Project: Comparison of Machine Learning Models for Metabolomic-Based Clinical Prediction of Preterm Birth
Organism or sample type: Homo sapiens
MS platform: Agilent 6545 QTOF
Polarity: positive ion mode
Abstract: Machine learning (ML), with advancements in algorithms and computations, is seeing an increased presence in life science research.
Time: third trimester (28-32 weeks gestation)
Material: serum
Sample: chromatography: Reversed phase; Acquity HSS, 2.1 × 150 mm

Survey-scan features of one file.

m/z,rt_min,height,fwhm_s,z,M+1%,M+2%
225.073,3.87,2.6e3,6,-,-,-
185.115,3.87,1.2e3,3,-,-,-
289.118,3.87,5.3e2,3,-,-,-
215.088,3.87,1.7e3,4,-,-,-
285.129,3.87,1.2e3,5,-,-,-
505.300,3.88,1.2e3,11,1,34,-
168.018,3.88,7.0e2,3,-,-,-
86.517,3.88,5.3e2,30,-,-,-
198.082,3.88,5.1e2,7,-,-,-
307.128,3.88,1.2e3,7,-,-,-
202.180,3.88,8.6e2,3,-,-,-
524.282,3.88,6.3e2,3,-,-,-
195.062,3.89,1.4e3,8,-,-,-
196.096,3.89,1.1e3,4,-,-,-
256.153,3.89,7.4e2,4,-,-,-
256.024,3.89,5.7e2,4,-,-,-
138.091,3.89,2.6e3,3,-,-,-
300.148,3.89,5.9e2,6,-,-,-
212.128,3.90,3.9e3,5,1,13,-
171.065,3.90,2.5e3,4,-,-,-
134.546,3.90,8.3e2,6,-,-,-
273.063,3.90,6.7e2,4,-,-,-
257.135,3.90,5.6e2,4,-,-,-
484.260,3.90,5.4e2,10,-,-,-
309.181,3.90,5.3e2,8,-,-,-
104.536,3.90,1.1e3,3,-,-,-
191.044,3.90,1.1e3,3,-,-,-
233.126,3.91,1.4e3,4,-,-,-
330.177,3.91,1.1e3,3,-,-,-
151.073,3.91,8.3e2,3,-,-,-
289.151,3.91,7.3e2,22,-,-,-
125.523,3.91,5.5e2,4,-,-,-
359.166,3.92,9.4e2,8,-,-,-
258.205,3.92,8.2e2,4,-,-,-
308.109,3.92,6.1e2,4,-,-,-
243.119,3.92,2.2e3,9,1,19,-
179.127,3.92,1.1e3,3,-,-,-
240.158,3.92,8.6e2,4,-,-,-
215.028,3.92,7.5e2,5,-,-,-
246.169,3.93,2.8e3,3,1,14,-
208.094,3.93,1.0e3,3,-,-,-
295.131,3.93,9.8e2,4,-,-,-
147.041,3.93,3.5e3,3,-,-,-
374.203,3.93,2.8e3,3,1,17,-
125.107,3.93,2.2e3,4,-,-,-
101.059,3.93,5.1e2,6,-,-,-
88.039,3.94,1.5e3,3,-,-,-
190.083,3.94,1.4e3,3,-,-,-
191.029,3.94,1.0e3,4,-,-,-
194.117,3.94,9.7e2,5,-,-,-
650.312,3.94,9.4e2,3,1,30,-
289.124,3.94,2.9e3,4,1,11,-
224.090,3.94,2.2e3,2,-,-,-
521.295,3.94,5.7e2,10,-,-,-
256.116,3.95,6.9e2,5,-,-,-
158.095,3.95,5.2e2,9,-,-,-
247.078,3.95,3.0e3,3,-,-,-
105.033,3.95,2.2e3,3,-,-,-
80.507,3.95,1.1e3,4,-,-,-
176.068,3.95,9.7e2,3,-,-,-
303.131,3.95,9.5e2,4,-,-,-
344.226,3.95,8.4e2,3,-,-,-
255.170,3.95,7.2e2,3,-,-,-
148.562,3.95,6.5e2,4,-,-,-
181.122,3.95,5.6e2,3,-,-,-
101.020,3.96,3.4e3,4,-,-,-
206.012,3.96,1.7e3,4,-,-,-
124.076,3.96,1.4e3,4,-,-,-
121.534,3.96,8.2e2,4,-,-,-
144.042,3.96,6.0e2,4,-,-,-
77.038,3.96,5.8e2,4,-,-,-
170.081,3.96,2.0e3,3,-,-,-
214.045,3.96,8.2e2,4,-,-,-
163.039,3.96,7.3e2,4,-,-,-
291.166,3.97,3.0e3,3,1,15,-
404.214,3.97,2.2e3,8,-,-,-
241.068,3.97,7.5e2,4,-,-,-
345.176,3.97,6.9e2,4,-,-,-
119.523,3.97,6.4e2,4,-,-,-
125.031,3.97,5.5e2,2,-,-,-
203.028,3.98,1.4e3,4,-,-,-
211.057,3.98,9.1e2,5,-,-,-
499.250,3.98,7.3e2,5,-,-,-
229.140,3.98,6.9e2,3,-,-,-
589.318,3.98,2.6e3,6,1,25,-
545.292,3.99,3.3e3,15,1,25,-
764.429,3.99,1.6e3,5,-,-,-
478.250,3.99,1.2e3,7,-,-,-
284.159,3.99,7.8e2,4,-,-,-
183.062,3.99,7.3e2,4,-,-,-
323.195,3.99,5.6e2,3,-,-,-
654.345,3.99,1.4e3,5,1,36,-
265.104,3.99,1.2e3,7,-,-,-
386.203,3.99,1.1e3,14,1,29,-
501.266,3.99,6.5e2,17,-,-,-
127.038,3.99,6.3e2,4,-,-,-
165.091,3.99,5.2e2,8,-,-,-
631.329,3.99,5.1e2,10,-,-,-
388.218,4.00,1.6e3,3,1,22,-
182.995,4.00,9.2e2,3,-,-,-
137.534,4.00,9.1e2,3,-,-,-
612.334,4.00,7.5e2,14,-,-,-
557.293,4.00,5.6e2,16,-,-,-
233.077,4.00,5.2e2,5,-,-,-
559.308,4.00,1.8e3,7,-,-,-
158.047,4.00,1.4e3,3,-,-,-
151.073,4.00,1.1e3,3,-,-,-
167.031,4.00,9.7e2,3,-,-,-
218.138,4.00,7.1e2,8,-,-,-
603.333,4.00,5.3e2,12,-,-,-
427.230,4.00,5.3e2,5,-,-,-
269.136,4.01,1.4e3,13,1,21,-
529.292,4.01,9.3e2,17,-,-,-
305.148,4.01,9.0e2,4,-,-,-
363.116,4.01,7.1e2,3,-,-,-
112.515,4.01,7.0e2,3,-,-,-
729.384,4.01,5.4e2,5,-,-,-
601.318,4.01,5.2e2,6,-,-,-
179.067,4.02,3.1e3,4,1,12,-
363.160,4.02,1.3e3,3,-,-,-
226.106,4.02,7.0e2,7,-,-,-
307.161,4.02,5.1e2,4,-,-,-
257.098,4.03,1.8e3,4,-,-,-
198.110,4.03,7.9e2,8,-,-,-
210.043,4.03,6.2e2,5,-,-,-
261.066,4.03,5.5e2,6,-,-,-
253.104,4.03,2.1e3,7,1,16,-
728.381,4.03,1.4e3,5,-,-,-
839.449,4.03,8.9e2,6,-,-,-
158.117,4.03,7.5e2,5,-,-,-
181.102,4.03,6.1e2,6,-,-,-
700.387,4.04,2.6e3,6,1,36,-
275.144,4.04,3.4e3,3,1,11,-
594.324,4.04,1.7e3,14,-,-,-
667.376,4.04,1.1e3,7,-,-,-
128.070,4.04,5.4e2,4,-,-,-
196.058,4.05,2.2e3,3,-,-,-
251.088,4.05,1.5e3,3,-,-,-
536.269,4.05,1.5e3,3,1,32,-
112.533,4.05,5.3e2,3,-,-,-
259.114,4.06,3.5e3,7,-,-,-
213.073,4.06,3.4e3,3,1,10,-
174.112,4.06,2.1e3,3,-,-,-
189.050,4.06,1.4e3,4,-,-,-
101.950,4.06,1.1e3,174,-,-,-
218.076,4.06,9.1e2,3,-,-,-
616.368,4.06,8.7e2,12,-,-,-
524.282,4.06,1.2e3,8,-,-,-
463.289,4.06,6.6e2,4,-,-,-
284.184,4.07,7.3e2,4,-,-,-
300.148,4.08,1.7e3,6,-,-,-
165.048,4.08,1.1e3,4,-,-,-
395.140,4.08,5.6e2,4,-,-,-
211.057,4.08,1.1e3,4,-,-,-
293.185,4.08,1.0e3,3,-,-,-
331.135,4.08,8.0e2,3,-,-,-
95.085,4.09,1.2e3,8,-,-,-
155.106,4.09,1.0e3,6,-,-,-
366.237,4.09,2.3e3,3,1,22,-
97.065,4.09,1.3e3,7,-,-,-
100.075,4.09,1.1e3,13,-,-,-
147.030,4.09,9.4e2,52,-,-,-
275.079,4.09,7.6e2,7,-,-,-
115.040,4.09,6.9e2,4,-,-,-
297.129,4.10,9.4e2,8,-,-,-
414.198,4.10,8.7e2,3,-,-,-
214.180,4.10,5.8e2,3,-,-,-
128.107,4.10,1.5e3,4,-,-,-
595.326,4.10,6.4e2,14,-,-,-
235.069,4.10,6.0e2,5,-,-,-
185.078,4.11,3.9e3,4,1,9,-
243.119,4.11,1.4e3,8,-,-,-
640.359,4.11,1.4e3,15,1,26,-
219.098,4.11,1.3e3,2,-,-,-
127.039,4.11,1.1e3,3,-,-,-
113.023,4.11,8.0e2,4,-,-,-
167.031,4.11,5.8e2,5,-,-,-
255.120,4.11,2.0e3,12,-,-,-
289.125,4.11,1.6e3,3,-,-,-
441.245,4.11,1.3e3,7,-,-,-
254.174,4.11,5.8e2,4,-,-,-
177.050,4.12,5.5e2,4,-,-,-
227.125,4.13,1.4e3,6,-,-,-
172.103,4.13,9.7e2,4,-,-,-
161.560,4.13,8.5e2,4,-,-,-
260.165,4.13,7.6e2,4,-,-,-
288.179,4.13,5.2e2,3,-,-,-
127.055,4.13,1.3e3,3,-,-,-
243.083,4.13,6.9e2,3,-,-,-
308.688,4.13,5.6e2,13,-,-,-
243.138,4.13,5.6e2,3,-,-,-
255.083,4.14,1.5e3,4,-,-,-
209.128,4.14,1.1e3,3,-,-,-
121.101,4.14,7.4e2,3,-,-,-
202.083,4.14,7.4e2,3,-,-,-
116.106,4.14,6.5e2,3,-,-,-
335.658,4.14,5.5e2,5,-,-,-
61.007,4.14,1.1e3,50,-,-,-
251.124,4.15,1.4e3,3,-,-,-
95.049,4.15,6.8e2,3,-,-,-
